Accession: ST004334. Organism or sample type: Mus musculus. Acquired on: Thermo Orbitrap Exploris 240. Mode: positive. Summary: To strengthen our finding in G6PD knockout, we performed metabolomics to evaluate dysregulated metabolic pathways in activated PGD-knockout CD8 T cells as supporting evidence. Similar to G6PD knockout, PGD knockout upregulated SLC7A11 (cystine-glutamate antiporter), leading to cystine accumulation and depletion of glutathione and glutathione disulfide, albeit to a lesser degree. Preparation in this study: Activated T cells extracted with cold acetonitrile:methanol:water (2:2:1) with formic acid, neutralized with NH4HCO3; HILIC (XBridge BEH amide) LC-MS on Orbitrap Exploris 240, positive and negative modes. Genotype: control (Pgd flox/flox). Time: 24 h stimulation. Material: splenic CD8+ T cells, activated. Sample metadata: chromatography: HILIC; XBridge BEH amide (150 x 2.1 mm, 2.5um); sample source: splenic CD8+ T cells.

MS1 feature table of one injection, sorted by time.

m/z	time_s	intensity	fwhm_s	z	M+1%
221.153	149	8.5e4	11	-	-
215.127	149	8.0e4	12	-	-
137.096	149	6.9e4	13	-	-
235.132	149	5.1e4	4	-	-
436.400	150	4.3e5	7	1	24
255.159	150	3.6e5	5	-	-
295.261	150	3.1e5	5	-	-
599.391	150	2.9e5	7	1	32
167.143	150	2.5e5	5	-	-
185.153	150	1.8e5	7	-	-
399.326	150	1.1e5	4	-	-
284.258	150	9.8e4	5	-	-
701.233	150	5.9e4	4	-	-
304.263	150	4.9e4	5	-	-
309.206	150	4.9e4	4	-	-
587.167	150	4.6e4	5	-	-
350.327	151	4.6e5	9	-	-
272.186	151	3.6e5	8	-	-
195.137	151	3.3e5	7	-	-
367.336	151	2.9e5	6	-	-
319.284	151	2.5e5	6	-	-
512.148	151	1.3e5	10	-	-
327.228	151	1.3e5	5	-	-
421.353	151	1.1e5	4	-	-
313.322	151	1.1e5	4	-	-
267.159	151	1.0e5	11	-	-
358.295	151	1.0e5	14	-	-
384.311	151	9.2e4	10	-	-
480.427	152	6.2e5	6	1	28
566.463	152	4.8e5	6	1	32
401.410	152	4.7e5	4	-	-
213.148	152	4.1e5	7	-	-
398.342	152	3.9e5	5	-	-
230.175	152	3.4e5	7	-	-
276.232	152	3.2e5	7	-	-
450.380	152	3.0e5	12	-	-
400.306	152	2.7e5	5	-	-
181.122	152	2.5e5	13	-	-
273.091	152	2.2e5	9	-	-
792.555	152	2.1e5	5	1	45
794.570	152	2.0e5	5	1	42
328.321	152	1.9e5	13	-	-
428.337	152	1.8e5	6	-	-
254.248	152	1.5e5	8	-	-
332.243	152	1.4e5	10	-	-
298.274	152	1.3e5	7	-	-
183.138	152	1.3e5	16	-	-
203.139	152	1.3e5	4	-	-
286.238	152	1.3e5	12	-	-
283.190	152	1.3e5	4	-	-
247.226	152	1.2e5	4	-	-
284.186	152	1.1e5	9	-	-
431.069	152	1.1e5	5	-	-
328.248	152	1.0e5	15	-	-
171.138	152	9.7e4	9	-	-
295.190	152	9.4e4	11	-	-
169.122	152	9.0e4	22	-	-
258.170	152	8.9e4	7	-	-
594.495	152	8.9e4	6	-	-
820.585	152	8.3e4	6	-	-
153.127	152	8.0e4	6	-	-
158.154	153	6.5e5	5	-	-
610.489	153	5.0e5	5	1	35
768.554	153	5.0e5	5	1	55
472.364	153	3.9e5	5	-	-
464.374	153	3.8e5	8	1	29
226.159	153	3.5e5	6	-	-
204.174	153	2.0e5	9	-	-
199.133	153	2.0e5	6	-	-
796.586	153	1.8e5	6	-	-
308.280	153	1.8e5	4	-	-
694.454	153	1.8e5	5	-	-
291.253	153	1.7e5	4	-	-
628.195	153	1.6e5	6	-	-
770.571	153	1.5e5	5	-	-
367.132	153	1.5e5	4	-	-
316.248	153	1.5e5	7	-	-
216.159	153	1.5e5	6	-	-
463.131	153	1.4e5	5	-	-
652.294	153	1.4e5	4	-	-
244.154	153	1.4e5	6	-	-
334.223	153	1.3e5	18	-	-
225.185	153	1.3e5	7	-	-
388.269	153	1.2e5	18	-	-
141.091	153	1.2e5	11	-	-
332.207	153	1.2e5	9	-	-
346.259	153	1.2e5	8	-	-
272.222	153	1.1e5	12	-	-
346.223	153	1.1e5	9	-	-
225.148	153	1.1e5	10	-	-
358.259	153	1.1e5	10	-	-
223.169	153	1.0e5	12	-	-
344.279	153	1.0e5	4	-	-
256.190	153	9.8e4	8	-	-
239.200	153	9.7e4	6	-	-
192.138	153	9.3e4	16	-	-
474.285	153	9.3e4	5	-	-
536.166	153	8.9e4	17	-	-
360.238	153	8.9e4	8	-	-
304.248	153	8.6e4	9	-	-
